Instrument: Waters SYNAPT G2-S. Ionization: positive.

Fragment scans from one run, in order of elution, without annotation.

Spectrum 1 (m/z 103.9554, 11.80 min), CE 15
VERY STRONG (50-100%)	100.0994, 101.1747, 102.0948
STRONG (15-50%)	100.3792, 101.9195

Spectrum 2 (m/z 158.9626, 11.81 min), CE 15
VERY STRONG (50-100%)	118.0666, 118.0716, 145.0781, 147.0647, 153.9904, 157.0874
STRONG (15-50%)	125.0141

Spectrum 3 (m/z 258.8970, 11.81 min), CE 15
VERY STRONG (50-100%)	122.0785, 136.0899, 174.1001
STRONG (15-50%)	136.0817, 145.0888, 147.1004, 162.0718, 202.0951, 220.1127, 231.1362

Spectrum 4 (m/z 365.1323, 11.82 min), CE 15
VERY STRONG (50-100%)	168.0768, 182.8920, 189.0519, 232.8040, 320.2559
STRONG (15-50%)	175.1040, 228.9865, 237.1121

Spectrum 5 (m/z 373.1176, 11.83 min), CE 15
VERY STRONG (50-100%)	113.0379, 177.1166, 310.1374
STRONG (15-50%)	215.1224, 265.1720, 314.1345, 315.1425, 333.1490, 358.2135

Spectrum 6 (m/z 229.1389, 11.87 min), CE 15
VERY STRONG (50-100%)	117.0566, 122.9089, 134.0956, 141.8480, 165.1990, 172.0934, 191.1509, 224.2047, 227.0443, 229.1384

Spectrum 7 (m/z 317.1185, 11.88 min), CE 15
VERY STRONG (50-100%)	184.8877, 213.2561, 310.9324, 317.1180
STRONG (15-50%)	116.8705, 161.0137, 176.0920, 243.2630, 262.1607, 289.1516

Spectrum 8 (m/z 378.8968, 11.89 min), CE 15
VERY STRONG (50-100%)	171.0604, 208.0021, 291.1439
STRONG (15-50%)	133.9906, 162.0555, 183.9957, 201.0478, 204.0806, 298.1496, 335.2040

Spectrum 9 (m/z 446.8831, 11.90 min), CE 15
VERY STRONG (50-100%)	255.0539, 292.1180, 353.1342
STRONG (15-50%)	106.9506, 188.2425, 236.9672, 326.9619, 362.8814, 373.1160, 432.2883

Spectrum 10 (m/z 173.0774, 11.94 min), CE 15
VERY STRONG (50-100%)	132.0814, 134.0959, 143.0610, 144.0759, 160.0595, 160.1143
STRONG (15-50%)	103.0563, 108.0575

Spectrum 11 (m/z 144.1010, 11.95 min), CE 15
VERY STRONG (50-100%)	115.0513, 144.1002
STRONG (15-50%)	103.9551
MEDIUM (4-15%)	105.0719, 128.0620

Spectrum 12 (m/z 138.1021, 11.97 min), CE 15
VERY STRONG (50-100%)	138.1015

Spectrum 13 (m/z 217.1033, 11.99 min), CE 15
VERY STRONG (50-100%)	127.0081, 140.1413, 141.1669, 143.0732, 157.0512, 159.0803, 161.1087, 165.8058, 167.1535, 200.7958

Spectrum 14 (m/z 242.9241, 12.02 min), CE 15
VERY STRONG (50-100%)	124.0848, 185.0789, 227.1299
STRONG (15-50%)	103.0559, 132.9518, 157.0622, 173.0667, 178.0786, 187.0963, 189.1287

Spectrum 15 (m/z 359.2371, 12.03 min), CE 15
VERY STRONG (50-100%)	359.2368
MEDIUM (4-15%)	139.0302, 184.8875, 268.2987, 277.0982
WEAK (0-4%)	122.9271, 146.0539, 281.1072, 302.1766, 312.3282

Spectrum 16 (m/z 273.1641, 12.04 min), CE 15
VERY STRONG (50-100%)	273.1660
STRONG (15-50%)	117.0691, 120.0812, 165.0691, 174.1329
MEDIUM (4-15%)	144.0561, 161.1215, 170.0966, 199.1075, 200.1371

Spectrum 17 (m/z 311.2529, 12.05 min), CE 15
VERY STRONG (50-100%)	146.0697, 201.1004, 201.1377, 241.1353, 284.1797
STRONG (15-50%)	219.0509, 294.1951, 296.3091

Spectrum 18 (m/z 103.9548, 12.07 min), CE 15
VERY STRONG (50-100%)	99.9994, 100.4868, 100.9908, 101.8177

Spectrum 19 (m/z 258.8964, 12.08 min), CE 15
VERY STRONG (50-100%)	136.0979, 157.1878, 190.0774, 201.1129, 228.0957, 242.1185
STRONG (15-50%)	101.0805, 106.0665, 177.1343, 178.9950

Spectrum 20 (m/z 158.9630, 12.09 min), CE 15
VERY STRONG (50-100%)	120.0676, 121.0756, 122.0671, 123.0750, 123.0859, 133.0779, 147.0790, 157.0913

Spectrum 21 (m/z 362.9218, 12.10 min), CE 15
VERY STRONG (50-100%)	161.0948, 204.0806, 349.8608
STRONG (15-50%)	151.0994, 201.0910, 234.9781, 237.0588, 279.1986, 287.1406, 353.3244

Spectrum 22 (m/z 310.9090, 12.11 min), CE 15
VERY STRONG (50-100%)	107.0853, 210.1244, 268.3031, 284.1386, 296.2588
STRONG (15-50%)	115.0382, 193.0975, 213.1109, 228.1094, 268.2674

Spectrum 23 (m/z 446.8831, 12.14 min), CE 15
VERY STRONG (50-100%)	114.8943, 120.9338, 176.8347, 179.8175, 184.8896, 187.8640, 288.1101, 329.8298, 383.7445, 405.1591

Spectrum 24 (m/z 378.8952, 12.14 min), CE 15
VERY STRONG (50-100%)	172.1081, 215.1224, 239.9129, 247.0579, 278.7999, 354.9525, 362.1746
STRONG (15-50%)	261.7872, 297.1967, 348.2855

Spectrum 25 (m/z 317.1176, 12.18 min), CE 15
VERY STRONG (50-100%)	129.0671, 149.1073, 160.1046, 205.1447, 231.0002, 317.1134, 317.1193
STRONG (15-50%)	170.1099, 247.0956, 277.0564

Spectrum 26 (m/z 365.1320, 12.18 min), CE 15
VERY STRONG (50-100%)	208.1092, 226.2447, 254.1434, 255.1350, 281.2921, 365.1305
STRONG (15-50%)	158.0813, 158.9660, 222.9400, 326.9604

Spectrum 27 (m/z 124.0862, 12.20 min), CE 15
VERY STRONG (50-100%)	124.0852
STRONG (15-50%)	107.0628, 110.0845, 117.1244

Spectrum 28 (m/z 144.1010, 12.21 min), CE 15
VERY STRONG (50-100%)	129.0572, 144.1000
STRONG (15-50%)	103.9537, 120.0877, 133.0881, 139.0315

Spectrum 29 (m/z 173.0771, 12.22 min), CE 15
VERY STRONG (50-100%)	103.0555, 115.1575, 132.0804
STRONG (15-50%)	130.0622, 131.0606, 135.0874, 136.0171, 159.0996

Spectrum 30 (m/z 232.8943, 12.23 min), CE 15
VERY STRONG (50-100%)	122.0834, 148.0869, 161.0965, 174.0988, 174.1250, 190.1068
STRONG (15-50%)	106.0633, 107.0731, 132.0538, 206.1273

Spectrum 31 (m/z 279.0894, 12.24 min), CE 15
VERY STRONG (50-100%)	201.0447
STRONG (15-50%)	279.0924
MEDIUM (4-15%)	128.0616, 134.0985, 142.0903, 164.9281, 202.0469, 236.1640, 237.1356, 241.1290

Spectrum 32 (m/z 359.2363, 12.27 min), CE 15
VERY STRONG (50-100%)	359.2328, 359.2391
STRONG (15-50%)	240.2612
MEDIUM (4-15%)	132.9822, 153.1524, 243.3083, 268.2924, 291.3491, 320.8872, 327.9596

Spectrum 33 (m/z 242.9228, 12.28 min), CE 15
VERY STRONG (50-100%)	124.0860, 162.0986
STRONG (15-50%)	109.0760, 119.0845, 134.0682, 144.0514, 148.1038, 185.1197, 226.0941, 228.1159

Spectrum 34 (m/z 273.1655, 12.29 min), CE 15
VERY STRONG (50-100%)	273.1630
STRONG (15-50%)	103.0299, 106.0634, 132.0820, 143.0576, 146.0938, 174.0914, 200.1397, 213.1397, 214.1171

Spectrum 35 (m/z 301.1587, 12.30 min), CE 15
VERY STRONG (50-100%)	121.1021, 170.0455, 197.1131, 204.1729, 231.1928, 255.1525, 261.0683, 267.7021, 293.7526, 301.1568

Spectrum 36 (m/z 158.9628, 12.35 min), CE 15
VERY STRONG (50-100%)	122.0835, 124.8856, 135.0982, 147.0934
STRONG (15-50%)	142.0608, 143.0694

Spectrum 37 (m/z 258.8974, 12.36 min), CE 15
VERY STRONG (50-100%)	120.0804, 122.0663, 132.0785, 146.0963, 175.0929, 182.0919, 217.1572
STRONG (15-50%)	198.0989, 199.1220, 220.1466

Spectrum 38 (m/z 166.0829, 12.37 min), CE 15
VERY STRONG (50-100%)	109.0760, 135.0144, 136.0137, 164.0735
STRONG (15-50%)	107.0754, 123.0921, 138.1014, 150.0803, 153.0762, 154.0624

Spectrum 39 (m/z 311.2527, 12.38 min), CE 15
VERY STRONG (50-100%)	126.9748, 209.1130, 223.0537, 311.2541
STRONG (15-50%)	188.0662, 212.1422, 233.1010, 245.0719, 268.1237, 296.1438

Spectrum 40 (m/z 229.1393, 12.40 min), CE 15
VERY STRONG (50-100%)	111.0431, 132.0244, 134.9325, 138.0945, 157.8700, 168.0181, 172.0500, 174.1263, 213.1090, 214.1306

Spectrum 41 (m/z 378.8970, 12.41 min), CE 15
VERY STRONG (50-100%)	107.0858, 164.0683, 189.8359, 252.1582, 261.9323, 337.6668, 344.7260
STRONG (15-50%)	125.9600, 156.8103, 247.0837

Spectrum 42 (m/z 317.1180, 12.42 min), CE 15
VERY STRONG (50-100%)	317.1183
STRONG (15-50%)	149.1074, 173.1038, 193.0990, 195.0783, 195.9673, 221.0808, 301.7272
MEDIUM (4-15%)	146.0937, 173.0971

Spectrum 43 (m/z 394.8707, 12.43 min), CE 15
VERY STRONG (50-100%)	122.9256, 174.0038, 212.1069, 213.0115, 227.0626, 272.9522, 303.2264, 321.9610, 351.0995, 383.4597

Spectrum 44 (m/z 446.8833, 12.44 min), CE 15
VERY STRONG (50-100%)	158.9641, 176.0219, 321.1537, 343.1024
STRONG (15-50%)	118.9757, 176.0360, 200.9350, 243.9247, 362.1127, 362.1630

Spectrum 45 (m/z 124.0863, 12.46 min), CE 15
VERY STRONG (50-100%)	103.9478, 118.0376, 124.0892
STRONG (15-50%)	110.9905

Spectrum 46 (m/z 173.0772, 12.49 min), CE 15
VERY STRONG (50-100%)	107.0579, 132.0442, 132.0688, 134.0595, 141.0709, 142.0521, 145.0754

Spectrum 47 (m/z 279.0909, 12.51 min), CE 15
VERY STRONG (50-100%)	201.0471, 279.0927
STRONG (15-50%)	106.0634, 116.0559, 129.0696, 135.0161, 160.0978, 171.1918, 201.0386, 210.1287

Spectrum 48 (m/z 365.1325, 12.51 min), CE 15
VERY STRONG (50-100%)	193.0613, 220.9610, 365.1323
STRONG (15-50%)	117.0667, 207.8160, 213.1619, 240.0014, 296.9159, 347.0605, 347.1159

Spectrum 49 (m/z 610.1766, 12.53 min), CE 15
VERY STRONG (50-100%)	221.0817, 266.9968, 281.0496, 355.0642, 355.0718, 356.0674
STRONG (15-50%)	147.0639, 221.0857, 357.0653, 400.9796

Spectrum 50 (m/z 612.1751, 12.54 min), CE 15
VERY STRONG (50-100%)	266.9965, 267.9966, 355.0675, 356.0686, 357.0661
STRONG (15-50%)	147.0652, 223.0779, 268.9979, 358.0642, 401.9773

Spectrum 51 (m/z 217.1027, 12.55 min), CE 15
VERY STRONG (50-100%)	217.1009
STRONG (15-50%)	107.0617, 109.0742, 122.0828, 141.0442, 142.0654, 148.0847, 160.0615, 181.0945, 201.0387

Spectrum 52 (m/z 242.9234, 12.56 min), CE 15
VERY STRONG (50-100%)	145.0782, 147.0801, 148.0834, 173.0940, 177.8765
STRONG (15-50%)	128.0486, 133.0777, 143.0583, 174.1137, 215.1287

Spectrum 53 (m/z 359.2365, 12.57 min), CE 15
VERY STRONG (50-100%)	359.2325, 359.2393
STRONG (15-50%)	124.0312, 224.0251
MEDIUM (4-15%)	154.0290, 249.0083, 268.2924, 291.2789, 313.1909, 335.7497

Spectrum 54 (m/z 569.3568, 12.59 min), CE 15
VERY STRONG (50-100%)	569.3611
STRONG (15-50%)	383.2844, 410.0046, 539.1603
MEDIUM (4-15%)	368.2323, 395.6824, 454.2709, 499.0912, 504.2865, 510.4465

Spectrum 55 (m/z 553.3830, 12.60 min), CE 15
VERY STRONG (50-100%)	313.1782, 553.3821
STRONG (15-50%)	314.1805
MEDIUM (4-15%)	224.0247, 312.1789, 410.1980, 475.0752, 481.2354, 485.3560, 527.5278

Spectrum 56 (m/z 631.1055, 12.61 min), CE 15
VERY STRONG (50-100%)	631.1044
MEDIUM (4-15%)	321.1999, 346.8569, 407.9750, 483.7873, 514.8984, 516.2787, 530.1118, 564.5338, 606.3176

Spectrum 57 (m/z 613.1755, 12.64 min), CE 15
VERY STRONG (50-100%)	268.9862, 268.9937, 281.0507, 283.0428, 284.0476, 355.0696, 356.0617, 357.0613, 357.0695, 404.9696

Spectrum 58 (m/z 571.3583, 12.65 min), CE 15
VERY STRONG (50-100%)	106.9488, 184.8853, 211.0008, 326.2763, 499.2747
STRONG (15-50%)	217.0983, 286.8415, 367.0425, 371.1215, 440.0246

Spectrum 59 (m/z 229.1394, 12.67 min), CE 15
VERY STRONG (50-100%)	143.9060, 144.0829, 163.8638, 175.1099, 189.1136, 221.7782, 229.1414
STRONG (15-50%)	162.9949, 166.0928, 181.0446

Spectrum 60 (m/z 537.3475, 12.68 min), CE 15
VERY STRONG (50-100%)	264.2315, 431.3435, 484.5188
STRONG (15-50%)	113.1446, 253.0134, 260.8659, 414.8458, 473.0343, 479.0565, 501.8027

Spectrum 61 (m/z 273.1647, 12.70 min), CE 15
VERY STRONG (50-100%)	273.1660
STRONG (15-50%)	106.0746, 137.8727, 174.1245, 186.1023, 189.1228
MEDIUM (4-15%)	150.1016, 164.9606, 189.1118, 191.8623

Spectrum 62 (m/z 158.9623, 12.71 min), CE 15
VERY STRONG (50-100%)	134.0708, 134.9113, 136.0632, 142.0605, 143.0715, 145.0861
STRONG (15-50%)	119.8666

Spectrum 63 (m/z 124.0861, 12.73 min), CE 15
VERY STRONG (50-100%)	110.9423, 124.0835
STRONG (15-50%)	102.9980, 114.0257, 114.8591

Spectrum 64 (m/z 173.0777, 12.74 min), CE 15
VERY STRONG (50-100%)	106.0656, 132.0789, 133.0830, 135.0903, 137.9291, 157.0856, 160.0879
STRONG (15-50%)	109.0758, 132.8908, 167.0108

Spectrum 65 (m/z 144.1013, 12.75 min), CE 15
VERY STRONG (50-100%)	103.9581, 144.0999
STRONG (15-50%)	103.9515
MEDIUM (4-15%)	105.9543, 116.0572, 128.0474

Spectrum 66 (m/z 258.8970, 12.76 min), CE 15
VERY STRONG (50-100%)	124.0856, 175.0980, 214.1037, 215.1163, 216.1076, 217.0964, 218.1572, 220.1488, 230.0906, 231.1506

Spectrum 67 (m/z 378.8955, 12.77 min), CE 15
VERY STRONG (50-100%)	141.0654, 243.1605, 337.9993
STRONG (15-50%)	133.0622, 170.9439, 238.0565, 266.1042, 270.8321, 339.1082, 371.1345

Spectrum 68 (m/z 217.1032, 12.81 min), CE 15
VERY STRONG (50-100%)	104.1230, 105.8474, 109.0455, 117.0598, 121.0874, 131.0937, 178.1176, 182.0399, 212.1507, 217.1024

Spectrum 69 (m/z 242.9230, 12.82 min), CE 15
VERY STRONG (50-100%)	124.0881, 144.0797, 149.0880, 160.1166, 170.0738, 170.0824, 172.0889, 174.1268, 202.0423, 229.0915

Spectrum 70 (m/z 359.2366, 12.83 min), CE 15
VERY STRONG (50-100%)	359.2383
MEDIUM (4-15%)	115.0046, 251.0283, 260.2349, 300.8804
WEAK (0-4%)	105.1426, 123.9080, 216.9689, 238.1159, 255.1178

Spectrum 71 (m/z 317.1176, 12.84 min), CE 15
VERY STRONG (50-100%)	258.0974, 279.0534, 317.1209
STRONG (15-50%)	114.8952, 146.0940, 152.0380, 186.0475, 218.8666, 258.1308

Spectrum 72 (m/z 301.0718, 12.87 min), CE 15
VERY STRONG (50-100%)	123.0786, 161.0637, 191.1478, 213.1173, 242.1358
STRONG (15-50%)	160.1083, 219.1271, 222.0839, 239.7688, 271.2647

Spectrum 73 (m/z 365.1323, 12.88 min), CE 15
VERY STRONG (50-100%)	107.9651, 195.0528, 216.1238, 239.0233, 243.1410, 274.0651, 289.6951, 306.1635, 307.1880, 308.1323

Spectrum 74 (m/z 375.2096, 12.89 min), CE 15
VERY STRONG (50-100%)	117.0668, 132.0859, 197.1086, 202.9136, 239.0274, 309.8423, 325.8271, 331.1675, 345.2180, 358.2388

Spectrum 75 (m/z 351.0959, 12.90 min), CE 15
VERY STRONG (50-100%)	140.1404, 145.0999, 148.0909, 206.1387, 250.1587, 313.1275, 335.2079
STRONG (15-50%)	230.1339, 278.2089, 317.1633

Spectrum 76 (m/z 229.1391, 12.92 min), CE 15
VERY STRONG (50-100%)	120.0175, 129.0696, 132.0696, 154.0683, 174.0948, 176.9321, 177.0995, 188.1162, 195.9105, 229.1413

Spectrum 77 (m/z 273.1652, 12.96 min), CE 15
VERY STRONG (50-100%)	158.0851, 161.1169, 180.0809, 198.1051, 216.1413, 230.1819
STRONG (15-50%)	140.1068, 163.1275, 168.0674, 180.0759

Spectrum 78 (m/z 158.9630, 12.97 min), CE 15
VERY STRONG (50-100%)	107.0718, 120.0820, 121.0756, 147.0779
STRONG (15-50%)	115.0522, 117.0549, 136.1512, 144.0833

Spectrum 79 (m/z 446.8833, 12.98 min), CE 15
VERY STRONG (50-100%)	107.9556, 158.9657, 174.9342, 174.9382, 177.0995, 184.8878, 301.0730, 323.1186, 381.1626
STRONG (15-50%)	152.0681

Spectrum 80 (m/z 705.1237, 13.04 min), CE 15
VERY STRONG (50-100%)	705.1246
STRONG (15-50%)	156.0427, 271.9706, 332.9442
MEDIUM (4-15%)	297.0347, 335.3708, 550.8922, 628.6098, 658.9187, 685.6633

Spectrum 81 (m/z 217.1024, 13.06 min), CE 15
VERY STRONG (50-100%)	121.0982, 140.8346, 143.0703, 146.0576, 150.0397, 162.0673, 200.0924, 201.1488, 207.0651
STRONG (15-50%)	116.0780

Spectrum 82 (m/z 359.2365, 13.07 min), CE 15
VERY STRONG (50-100%)	359.2366
MEDIUM (4-15%)	119.0838, 184.9055, 224.0249, 224.9400, 257.1673, 264.0028, 293.9048, 340.9745, 346.0344

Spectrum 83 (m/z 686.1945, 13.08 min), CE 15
VERY STRONG (50-100%)	222.0817, 341.0150, 342.0173, 343.0131, 431.0826, 686.1963
STRONG (15-50%)	355.0609, 357.0623, 400.9801, 429.0883

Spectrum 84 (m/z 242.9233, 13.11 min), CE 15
VERY STRONG (50-100%)	124.0853, 144.0560, 155.0579, 226.1329
STRONG (15-50%)	129.0722, 172.1120, 186.1219, 187.1202, 197.1038, 241.0556

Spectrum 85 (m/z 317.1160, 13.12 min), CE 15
VERY STRONG (50-100%)	317.1157
STRONG (15-50%)	119.0698, 120.0580, 147.0730, 149.0202, 170.1052, 187.0874, 229.0814, 231.0996
MEDIUM (4-15%)	130.9648

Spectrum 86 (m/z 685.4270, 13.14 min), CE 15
VERY STRONG (50-100%)	685.4267
STRONG (15-50%)	341.0131, 342.0135, 355.0653, 429.0832
MEDIUM (4-15%)	207.0301, 222.0838, 266.9959, 400.9814, 430.0827

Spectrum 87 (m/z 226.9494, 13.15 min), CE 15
VERY STRONG (50-100%)	124.0929, 134.0939, 142.0719, 148.0826, 170.0943, 189.1114, 212.1070
STRONG (15-50%)	124.1075, 168.0561, 178.9821

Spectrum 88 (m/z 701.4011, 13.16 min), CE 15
VERY STRONG (50-100%)	701.3992
MEDIUM (4-15%)	122.9240, 158.9633, 226.9501
WEAK (0-4%)	107.9677, 133.1564, 224.0280, 362.9199, 441.2356, 459.4640

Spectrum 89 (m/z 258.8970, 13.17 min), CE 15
VERY STRONG (50-100%)	143.0701, 147.0933, 176.1414, 203.1001, 244.2017
STRONG (15-50%)	157.8642, 218.8629, 231.1468, 245.1070

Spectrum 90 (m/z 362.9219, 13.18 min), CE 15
VERY STRONG (50-100%)	158.9638, 186.1171, 210.0399, 212.1039, 312.1175, 323.1240, 325.2711
STRONG (15-50%)	157.1020, 236.1470, 247.2262

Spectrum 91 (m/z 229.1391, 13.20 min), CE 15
VERY STRONG (50-100%)	144.0798, 148.0862, 213.1097
STRONG (15-50%)	135.0737, 142.9268, 149.8417, 154.0066, 180.9182, 181.1887, 209.0348

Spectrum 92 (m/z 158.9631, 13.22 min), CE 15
VERY STRONG (50-100%)	118.0594, 119.9672, 130.0273, 143.0557, 143.0701, 148.8547

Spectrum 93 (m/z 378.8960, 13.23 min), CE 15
VERY STRONG (50-100%)	220.1751, 362.2908
STRONG (15-50%)	149.0324, 160.1114, 201.1613, 214.1183, 252.0707, 255.0601, 272.1592, 342.0156

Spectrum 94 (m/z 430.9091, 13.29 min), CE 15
VERY STRONG (50-100%)	158.9626
STRONG (15-50%)	225.0499, 329.1634, 406.3760
MEDIUM (4-15%)	109.0895, 196.7923, 226.9456, 310.1845, 385.2047, 391.3687

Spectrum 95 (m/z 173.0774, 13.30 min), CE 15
VERY STRONG (50-100%)	131.0717, 142.0642, 143.0716, 145.0840, 173.0747
STRONG (15-50%)	100.1117, 117.0431, 132.0789, 133.0577, 136.0875

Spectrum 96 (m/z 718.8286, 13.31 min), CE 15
VERY STRONG (50-100%)	106.9495, 158.9652, 226.9494, 242.9234
STRONG (15-50%)	158.9613, 174.9389, 310.9096, 378.8996
MEDIUM (4-15%)	176.9411, 358.9635

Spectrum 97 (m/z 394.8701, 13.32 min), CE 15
VERY STRONG (50-100%)	125.0870, 271.1621
STRONG (15-50%)	124.0833, 183.0854, 231.1173, 232.2907, 336.1867, 336.2158, 349.2285, 387.7606

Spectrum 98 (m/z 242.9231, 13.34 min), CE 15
VERY STRONG (50-100%)	105.9562, 122.0587, 129.8660, 136.8304, 148.0867, 162.1006, 174.0875, 185.1287, 186.8355, 203.1301

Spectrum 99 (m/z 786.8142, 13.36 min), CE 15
VERY STRONG (50-100%)	106.9502, 158.9636, 226.9503, 242.9234
STRONG (15-50%)	176.9349, 184.0710, 378.8910, 446.8809, 713.0011, 714.7469

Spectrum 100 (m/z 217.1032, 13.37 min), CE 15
VERY STRONG (50-100%)	133.0794, 176.1084, 217.1025
STRONG (15-50%)	107.0865, 134.0682, 137.1016, 162.1285, 177.0476, 186.1261, 210.8454
